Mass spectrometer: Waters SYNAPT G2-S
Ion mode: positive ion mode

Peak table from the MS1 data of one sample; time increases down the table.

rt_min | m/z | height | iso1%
9.46 | 329.208 | 3.6e2 | -
9.46 | 259.116 | 3.4e2 | -
9.46 | 291.194 | 3.2e2 | -
9.46 | 715.654 | 3.1e2 | -
9.46 | 290.075 | 2.7e2 | -
9.46 | 195.122 | 2.4e2 | -
9.46 | 347.292 | 2.3e2 | -
9.46 | 175.086 | 2.3e2 | -
9.46 | 171.120 | 2.2e2 | -
9.46 | 365.194 | 1.6e2 | -
9.54 | 619.437 | 2.1e3 | -
9.54 | 256.263 | 1.7e3 | -
9.54 | 261.110 | 1.3e3 | -
9.54 | 257.136 | 1.2e3 | -
9.54 | 179.064 | 1.0e3 | -
9.54 | 174.128 | 1.0e3 | -
9.54 | 391.281 | 8.9e2 | -
9.54 | 271.188 | 8.2e2 | -
9.54 | 105.954 | 8.1e2 | -
9.54 | 427.246 | 6.9e2 | -
9.54 | 339.251 | 6.0e2 | -
9.54 | 114.092 | 4.4e2 | -
9.54 | 241.178 | 4.1e2 | -
9.54 | 164.118 | 3.7e2 | -
9.54 | 235.131 | 3.7e2 | -
9.54 | 227.126 | 3.7e2 | -
9.54 | 151.098 | 3.7e2 | -
9.54 | 133.077 | 3.1e2 | -
9.54 | 427.303 | 2.7e2 | -
9.54 | 151.086 | 2.6e2 | -
9.54 | 259.151 | 2.1e2 | -
9.54 | 286.203 | 2.0e2 | -
9.60 | 822.754 | 1.2e3 | -
9.60 | 245.100 | 7.1e2 | -
9.60 | 185.115 | 6.5e2 | -
9.60 | 207.111 | 4.3e2 | -
9.60 | 125.071 | 4.3e2 | -
9.60 | 311.216 | 4.2e2 | -
9.60 | 139.098 | 4.1e2 | -
9.60 | 251.126 | 3.6e2 | -
